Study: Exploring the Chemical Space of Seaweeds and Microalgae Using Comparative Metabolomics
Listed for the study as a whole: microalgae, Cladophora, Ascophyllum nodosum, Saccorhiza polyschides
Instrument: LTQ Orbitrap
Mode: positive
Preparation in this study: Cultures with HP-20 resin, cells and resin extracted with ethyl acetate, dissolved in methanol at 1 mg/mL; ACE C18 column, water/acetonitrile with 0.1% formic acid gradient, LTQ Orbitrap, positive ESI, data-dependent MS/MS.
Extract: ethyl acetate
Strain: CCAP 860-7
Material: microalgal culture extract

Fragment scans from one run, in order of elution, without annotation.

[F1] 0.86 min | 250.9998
174.9921 : 1.00
98.9842 : 0.69
203.9870 : 0.15
204.0708 : 0.04
201.1626 : 0.03
194.8593 : 0.03
228.8793 : 0.03
80.8908 : 0.02
166.0869 : 0.02
189.8951 : 0.02
202.0874 : 0.02
165.9577 : 0.02

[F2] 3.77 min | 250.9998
174.9920 : 1.00
98.9842 : 0.71
203.9841 : 0.16
204.0694 : 0.03
203.8994 : 0.03
201.1619 : 0.03
55.9406 : 0.03
198.8930 : 0.03
160.8970 : 0.02
92.9005 : 0.02
116.0636 : 0.02

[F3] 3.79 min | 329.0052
252.9967 : 1.00
250.9998 : 0.55
174.9920 : 0.34
176.9889 : 0.16
98.9841 : 0.12
252.0030 : 0.11
203.9824 : 0.07
283.1752 : 0.04
195.1228 : 0.03
175.9955 : 0.02

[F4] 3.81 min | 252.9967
98.9841 : 1.00
174.9920 : 0.66
176.9890 : 0.58
203.9816 : 0.26
175.9950 : 0.07
204.0663 : 0.07
201.1606 : 0.05
216.9425 : 0.05
144.9047 : 0.05
203.8969 : 0.05
236.0010 : 0.05
250.1759 : 0.05
56.0236 : 0.04
146.1686 : 0.04
237.2922 : 0.04
246.8976 : 0.04
161.8517 : 0.04
214.2448 : 0.04
78.9087 : 0.04
62.0237 : 0.04
57.9333 : 0.04
104.0150 : 0.04

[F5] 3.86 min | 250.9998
174.9920 : 1.00
98.9842 : 0.73
203.9799 : 0.15
201.1628 : 0.03
204.0634 : 0.02
193.0023 : 0.02
55.9379 : 0.02
248.9177 : 0.02
188.1342 : 0.02
219.0366 : 0.02
64.9242 : 0.02
199.2342 : 0.02
213.1408 : 0.02
94.8975 : 0.02

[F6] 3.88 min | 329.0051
252.9967 : 1.00
250.9997 : 0.53
174.9920 : 0.30
176.9890 : 0.15
98.9842 : 0.12
252.0031 : 0.09
203.9801 : 0.06
195.1228 : 0.03
283.1741 : 0.03

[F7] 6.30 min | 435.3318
322.2482 : 1.00
209.1646 : 0.20
226.1909 : 0.10
321.2645 : 0.09
336.2276 : 0.07
339.2749 : 0.05
417.3217 : 0.05
323.2516 : 0.05
391.2843 : 0.04
203.9821 : 0.03
208.1806 : 0.03

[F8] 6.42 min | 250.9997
174.9920 : 1.00
98.9841 : 0.61
203.9781 : 0.16
204.0622 : 0.04
55.9419 : 0.03
201.1554 : 0.03
193.0028 : 0.03
55.9360 : 0.03
234.9771 : 0.02
163.0847 : 0.02
193.9228 : 0.02
129.8369 : 0.02
94.9355 : 0.02
167.8131 : 0.02
212.8158 : 0.02
226.7953 : 0.02
186.1904 : 0.02
96.0392 : 0.02
87.8661 : 0.02
241.9929 : 0.02
102.0800 : 0.02
160.8074 : 0.02

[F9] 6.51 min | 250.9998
174.9920 : 1.00
98.9842 : 0.70
203.9802 : 0.15
201.1562 : 0.03
143.1325 : 0.03
83.0608 : 0.03
95.9020 : 0.02
207.2588 : 0.02
92.0791 : 0.02
93.0487 : 0.02
165.1555 : 0.02
116.0344 : 0.02
66.8978 : 0.02
108.9219 : 0.02
170.1231 : 0.02
181.0833 : 0.02
231.8637 : 0.02

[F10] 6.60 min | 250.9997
174.9919 : 1.00
98.9841 : 0.70
203.9801 : 0.15
201.1544 : 0.03
184.8297 : 0.03
68.0600 : 0.03
221.1071 : 0.03
181.9194 : 0.03
170.8668 : 0.02
155.1562 : 0.02
55.0254 : 0.02
236.9770 : 0.02
141.0284 : 0.02
68.9125 : 0.02
123.8362 : 0.02
204.0622 : 0.02

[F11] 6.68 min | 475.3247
475.3253 : 1.00
457.3147 : 0.39
391.2843 : 0.12
458.3184 : 0.11
203.9821 : 0.09
431.3376 : 0.03
449.0767 : 0.02
362.2411 : 0.02
294.0672 : 0.02
294.0273 : 0.02
365.2898 : 0.02
256.7828 : 0.02
201.1540 : 0.02
204.0659 : 0.02
335.4163 : 0.02
256.8387 : 0.02
256.9690 : 0.02
294.1395 : 0.02
329.9383 : 0.02
397.3141 : 0.02
362.1437 : 0.01
258.0620 : 0.01
407.9738 : 0.01
150.1075 : 0.01
274.7526 : 0.01
438.9757 : 0.01
263.0314 : 0.01
133.9435 : 0.01

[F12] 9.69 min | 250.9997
174.9920 : 1.00
98.9841 : 0.68
203.9799 : 0.18
201.1516 : 0.04
203.8948 : 0.04
238.9613 : 0.03
78.8976 : 0.03
74.1070 : 0.02
134.9418 : 0.02

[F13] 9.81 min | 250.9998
174.9920 : 1.00
98.9841 : 0.71
203.9814 : 0.18
201.1532 : 0.06
83.0603 : 0.04
203.8976 : 0.03
200.2577 : 0.03
97.8970 : 0.03
55.9354 : 0.03
237.2388 : 0.03
216.7557 : 0.03
204.0261 : 0.03
91.1187 : 0.03
196.1641 : 0.03
160.8470 : 0.03
115.8816 : 0.03
105.1068 : 0.03
136.0799 : 0.03
202.8846 : 0.02
59.9640 : 0.02
101.0114 : 0.02
95.0231 : 0.02

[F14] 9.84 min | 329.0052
252.9967 : 1.00
250.9998 : 0.57
174.9920 : 0.31
176.9890 : 0.15
98.9842 : 0.12
252.0033 : 0.11
203.9821 : 0.08
195.1226 : 0.03
294.0675 : 0.02

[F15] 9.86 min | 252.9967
98.9842 : 1.00
174.9920 : 0.78
176.9890 : 0.68
203.9809 : 0.37
201.1529 : 0.08
175.9954 : 0.08
223.2000 : 0.08
204.0647 : 0.07
175.9408 : 0.06
55.9366 : 0.06
242.8188 : 0.06
115.9712 : 0.06
133.0567 : 0.06
179.1134 : 0.06
221.7915 : 0.06
207.2635 : 0.05
100.8559 : 0.05
93.0264 : 0.05
185.8345 : 0.05
147.0307 : 0.05

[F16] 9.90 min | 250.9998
174.9921 : 1.00
98.9842 : 0.69
203.9809 : 0.19
128.1625 : 0.03
212.1405 : 0.03
97.0837 : 0.03
100.0294 : 0.03
227.1479 : 0.03
55.9415 : 0.03
56.0405 : 0.02
60.9839 : 0.02
55.9580 : 0.02

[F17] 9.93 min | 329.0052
252.9968 : 1.00
250.9998 : 0.54
174.9921 : 0.31
176.9890 : 0.16
98.9842 : 0.11
252.0031 : 0.09
203.9798 : 0.08
195.1226 : 0.03

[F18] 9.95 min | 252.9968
98.9842 : 1.00
176.9890 : 0.72
174.9920 : 0.66
203.9818 : 0.31
245.2079 : 0.06
137.8421 : 0.06
247.2619 : 0.05
222.0615 : 0.05
55.9515 : 0.05
55.9399 : 0.05
165.8211 : 0.05
55.9952 : 0.05
55.9454 : 0.05
74.0411 : 0.04

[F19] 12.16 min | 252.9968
98.9842 : 1.00
176.9889 : 0.69
174.9921 : 0.66
203.9843 : 0.40
204.0687 : 0.10
201.1507 : 0.10
175.9949 : 0.08
92.1242 : 0.07
99.0420 : 0.07
117.9893 : 0.07
57.9121 : 0.07
151.0087 : 0.07
249.2291 : 0.06
150.9859 : 0.06
59.9994 : 0.06
212.1609 : 0.06
112.9413 : 0.05
59.9442 : 0.05
70.0760 : 0.05

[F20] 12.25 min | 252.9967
98.9842 : 1.00
176.9891 : 0.67
174.9922 : 0.63
203.9820 : 0.36
201.1499 : 0.07
83.0746 : 0.07
204.0665 : 0.07
99.9830 : 0.07
55.9445 : 0.06
73.0571 : 0.06
183.1343 : 0.06
149.9435 : 0.06
133.0259 : 0.06
55.0043 : 0.05
55.9473 : 0.04
56.9573 : 0.04

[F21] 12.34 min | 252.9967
98.9841 : 1.00
174.9920 : 0.79
176.9889 : 0.68
203.9814 : 0.40
178.0250 : 0.09
125.9921 : 0.08
201.1467 : 0.08
145.8642 : 0.08
55.9397 : 0.07
112.9242 : 0.07
162.1928 : 0.07
234.2064 : 0.06
142.0513 : 0.06
180.1706 : 0.06
101.9412 : 0.06
73.0034 : 0.06
55.9338 : 0.06
163.1618 : 0.05

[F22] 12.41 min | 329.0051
252.9968 : 1.00
250.9998 : 0.54
174.9920 : 0.33
176.9890 : 0.16
98.9842 : 0.12
252.0029 : 0.10
203.9813 : 0.09
201.1487 : 0.02

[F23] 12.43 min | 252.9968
98.9842 : 1.00
174.9920 : 0.69
176.9891 : 0.61
203.9827 : 0.39
175.9951 : 0.11
201.1494 : 0.09
178.9114 : 0.06
192.2178 : 0.06
231.0022 : 0.06
100.0921 : 0.05
160.2095 : 0.05
67.0057 : 0.05
175.1886 : 0.05
142.0898 : 0.05
56.9145 : 0.05

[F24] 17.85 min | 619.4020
619.4020 : 1.00
391.2843 : 0.16
203.9810 : 0.10
561.3607 : 0.10
503.3188 : 0.05
449.0844 : 0.04
387.2357 : 0.04
445.2768 : 0.04
519.2769 : 0.04
487.3239 : 0.03
329.1926 : 0.03
545.3683 : 0.03
256.8517 : 0.03
201.1454 : 0.02
562.3670 : 0.02
548.1854 : 0.02
293.9954 : 0.02
521.8408 : 0.02
429.2728 : 0.02
259.7758 : 0.02
454.7535 : 0.02
418.9187 : 0.02
256.9019 : 0.02
167.8443 : 0.02
386.0991 : 0.02
446.3549 : 0.02
215.9517 : 0.02
393.7983 : 0.02

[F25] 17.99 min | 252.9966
98.9841 : 1.00
176.9889 : 0.67
174.9919 : 0.66
175.9952 : 0.05
203.9820 : 0.05

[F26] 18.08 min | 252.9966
98.9841 : 1.00
174.9920 : 0.70
176.9889 : 0.69
203.9845 : 0.04
175.9951 : 0.03

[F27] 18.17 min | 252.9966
98.9841 : 1.00
176.9888 : 0.66
174.9919 : 0.65
175.9950 : 0.04
203.9807 : 0.04
116.9948 : 0.02

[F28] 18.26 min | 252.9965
98.9841 : 1.00
174.9919 : 0.69
176.9889 : 0.67
175.9951 : 0.05
203.9818 : 0.05

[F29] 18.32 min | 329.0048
252.9964 : 1.00
250.9996 : 0.55
174.9918 : 0.37
176.9888 : 0.17
98.9841 : 0.16
252.0030 : 0.09

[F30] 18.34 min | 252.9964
98.9841 : 1.00
174.9919 : 0.71
176.9889 : 0.66
203.9830 : 0.08
175.9956 : 0.05
116.9948 : 0.02

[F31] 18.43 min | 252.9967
98.9841 : 1.00
176.9889 : 0.73
174.9920 : 0.68
203.9848 : 0.13
175.9951 : 0.06
203.9007 : 0.03
182.9047 : 0.03
201.1477 : 0.02
55.9424 : 0.02
108.9128 : 0.02
70.0436 : 0.02
90.8986 : 0.02
169.2198 : 0.02
239.8899 : 0.02

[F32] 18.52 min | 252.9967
98.9841 : 1.00
176.9890 : 0.71
174.9920 : 0.69
203.9811 : 0.21
201.1482 : 0.06
175.9957 : 0.05
61.0941 : 0.03
144.0281 : 0.03
117.0945 : 0.03
68.0739 : 0.03
167.0300 : 0.03
80.0016 : 0.03

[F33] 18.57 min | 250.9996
174.9919 : 1.00
98.9841 : 0.76
203.9835 : 0.10

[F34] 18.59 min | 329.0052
252.9967 : 1.00
250.9997 : 0.54
174.9920 : 0.32
176.9890 : 0.16
98.9841 : 0.14
252.0029 : 0.09
203.9839 : 0.05

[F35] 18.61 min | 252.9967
98.9841 : 1.00
176.9889 : 0.70
174.9920 : 0.66
203.9832 : 0.25
175.9954 : 0.07
204.0687 : 0.04
60.9054 : 0.04
224.1086 : 0.04
215.8488 : 0.04
103.9345 : 0.04
107.1438 : 0.04
176.1785 : 0.03

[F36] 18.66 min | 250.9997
174.9919 : 1.00
98.9841 : 0.76
203.9800 : 0.15
55.9413 : 0.04
83.0603 : 0.03
193.0023 : 0.03
212.9735 : 0.02
121.0323 : 0.02
245.9656 : 0.02
65.8840 : 0.02
247.8936 : 0.02
101.0872 : 0.02

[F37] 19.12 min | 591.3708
545.3652 : 1.00
546.3687 : 0.30
487.3241 : 0.17
391.2843 : 0.07
203.9801 : 0.04
488.3271 : 0.04
429.2813 : 0.03

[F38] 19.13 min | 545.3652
487.3234 : 1.00
503.3183 : 0.86
488.3265 : 0.25
504.3213 : 0.19
391.2843 : 0.18
203.9823 : 0.11
445.2766 : 0.07
329.1936 : 0.03
256.8465 : 0.03
213.1093 : 0.03
429.2811 : 0.03
446.2791 : 0.03
449.0741 : 0.03
190.1174 : 0.02
207.8973 : 0.02
293.9649 : 0.02
329.3990 : 0.02

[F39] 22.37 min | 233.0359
233.0360 : 1.00
215.0256 : 0.21
203.9713 : 0.19
124.9814 : 0.04
55.9383 : 0.04
201.1463 : 0.04
146.9602 : 0.03
108.9580 : 0.03
96.9575 : 0.03
53.0415 : 0.03
83.1028 : 0.03
174.0850 : 0.03
111.9371 : 0.03
113.8480 : 0.02

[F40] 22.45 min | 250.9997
174.9920 : 1.00
98.9841 : 0.82
203.9691 : 0.26
95.8625 : 0.05
203.8852 : 0.04
238.2928 : 0.04
228.8649 : 0.04
62.0631 : 0.04
141.1323 : 0.04
193.9827 : 0.04
126.1565 : 0.04
57.0275 : 0.04
76.9513 : 0.04
58.0115 : 0.04
78.0099 : 0.04
71.9321 : 0.04
70.0998 : 0.03

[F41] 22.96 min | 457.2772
313.1621 : 1.00
369.2247 : 0.41
203.9749 : 0.25
391.2843 : 0.24
449.0732 : 0.09
314.1666 : 0.08
370.2263 : 0.07
201.1442 : 0.07
203.8898 : 0.07
294.0674 : 0.06
293.8766 : 0.05
256.9740 : 0.05
213.2315 : 0.05
329.9297 : 0.05
442.4159 : 0.05
256.1141 : 0.04
438.3176 : 0.04
389.2864 : 0.04
395.3577 : 0.04
310.0625 : 0.04
146.9707 : 0.04
364.1876 : 0.04
201.1951 : 0.04
389.3061 : 0.04
190.1120 : 0.04
369.4375 : 0.04
188.1581 : 0.04
216.0304 : 0.04

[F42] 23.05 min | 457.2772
313.1621 : 1.00
369.2252 : 0.41
391.2843 : 0.39
203.9756 : 0.32
314.1660 : 0.11
449.0704 : 0.09
201.1425 : 0.08
329.9272 : 0.08
389.3001 : 0.07
204.0591 : 0.07
293.9492 : 0.07
201.1912 : 0.07
203.8900 : 0.06
209.2632 : 0.06
293.7589 : 0.06
320.9297 : 0.06
256.8204 : 0.06
237.2077 : 0.05
149.0343 : 0.05
441.1982 : 0.05
337.1822 : 0.05
178.8880 : 0.05
294.2203 : 0.04
417.4284 : 0.04
160.0378 : 0.04

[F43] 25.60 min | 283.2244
265.2520 : 1.00
203.9692 : 0.98
247.2418 : 0.37
256.9173 : 0.26
256.8664 : 0.26
204.0536 : 0.18
256.9763 : 0.16
184.2296 : 0.16
175.1303 : 0.15
277.2897 : 0.15
136.9078 : 0.15
256.8086 : 0.15
266.7194 : 0.14
190.1424 : 0.14
277.1151 : 0.14
228.8601 : 0.14
98.0731 : 0.13
83.9456 : 0.13
68.9122 : 0.12
99.0792 : 0.12
71.0196 : 0.12

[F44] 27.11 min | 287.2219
199.1690 : 1.00
224.9655 : 0.83
222.9685 : 0.44
111.1168 : 0.24
186.9919 : 0.21
124.9998 : 0.16
160.9763 : 0.12
203.9699 : 0.11
188.9888 : 0.09
223.9721 : 0.07
162.9736 : 0.05
250.9809 : 0.03
201.1349 : 0.02
245.1738 : 0.02
256.8704 : 0.02

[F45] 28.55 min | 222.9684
160.9763 : 1.00
203.9656 : 0.22
124.9997 : 0.11
98.9839 : 0.10
130.9346 : 0.05
203.8813 : 0.04
144.9120 : 0.04
218.9323 : 0.04
104.9853 : 0.03
199.0477 : 0.03
119.0279 : 0.03
172.8418 : 0.03
198.8354 : 0.03
87.1055 : 0.03
110.0061 : 0.03
99.8963 : 0.03
58.0169 : 0.03
74.1079 : 0.03
50.0402 : 0.03

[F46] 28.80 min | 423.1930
279.1747 : 1.00
301.1566 : 0.42
133.0651 : 0.23
203.9697 : 0.21
391.2843 : 0.19
280.1783 : 0.18
203.8855 : 0.06
201.1306 : 0.06
302.1613 : 0.05
329.9165 : 0.05
250.1499 : 0.05
256.7897 : 0.04
389.3067 : 0.04
421.5130 : 0.04
151.9371 : 0.04
177.1911 : 0.04
293.9009 : 0.03
250.8761 : 0.03
293.9283 : 0.03
136.9111 : 0.03
335.3829 : 0.03
262.0157 : 0.03
226.2177 : 0.03
222.8444 : 0.03
194.9828 : 0.03

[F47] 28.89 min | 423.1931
279.1739 : 1.00
301.1557 : 0.56
133.0647 : 0.23
280.1773 : 0.20
203.9667 : 0.18
391.2837 : 0.17
302.1589 : 0.06
239.1483 : 0.05
203.8822 : 0.05
294.0665 : 0.05
389.2280 : 0.04
256.7795 : 0.04
204.0504 : 0.04
201.1290 : 0.04
329.9274 : 0.04
389.2869 : 0.04
293.8921 : 0.04
202.0144 : 0.04
389.2522 : 0.03
355.2632 : 0.03
296.2743 : 0.03
293.8204 : 0.03
167.9577 : 0.03
256.9164 : 0.03
269.1914 : 0.03
159.8916 : 0.03
119.9604 : 0.03
105.9124 : 0.03

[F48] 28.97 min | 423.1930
279.1738 : 1.00
301.1559 : 0.43
203.9644 : 0.24
133.0647 : 0.24
280.1779 : 0.14
302.1586 : 0.07
201.1324 : 0.07
293.9767 : 0.05
256.9405 : 0.05
366.9831 : 0.05
204.0488 : 0.05
135.0370 : 0.05
210.9079 : 0.04
389.3011 : 0.04
312.2098 : 0.04
162.1099 : 0.04
361.2187 : 0.04
418.9264 : 0.04
256.7948 : 0.04
309.8859 : 0.04
367.9156 : 0.04
297.2891 : 0.03
308.8048 : 0.03
238.2185 : 0.03

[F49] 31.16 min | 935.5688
655.3279 : 1.00
683.3591 : 0.41
656.3312 : 0.29
684.3621 : 0.13
773.5154 : 0.13
493.2757 : 0.08
774.5188 : 0.05
657.3459 : 0.04
391.2841 : 0.03
521.3080 : 0.03

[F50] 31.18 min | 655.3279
493.2760 : 1.00
494.2791 : 0.16
203.9695 : 0.12
405.1351 : 0.12
347.0946 : 0.08
449.0672 : 0.05
203.9599 : 0.05
203.9809 : 0.04
646.6578 : 0.03
389.3020 : 0.03
329.9288 : 0.03
294.0724 : 0.03
203.8838 : 0.02
363.0830 : 0.02
402.3035 : 0.02
302.2885 : 0.02
294.0387 : 0.02
632.4970 : 0.02
256.9104 : 0.02
528.3955 : 0.02
536.5459 : 0.02
215.9548 : 0.02
437.3996 : 0.02
521.5810 : 0.02

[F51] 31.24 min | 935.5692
655.3275 : 1.00
683.3587 : 0.41
656.3309 : 0.29
684.3618 : 0.13
773.5143 : 0.12
493.2769 : 0.08
774.5182 : 0.07
657.3436 : 0.03
521.3066 : 0.03
449.0626 : 0.02
681.3412 : 0.02
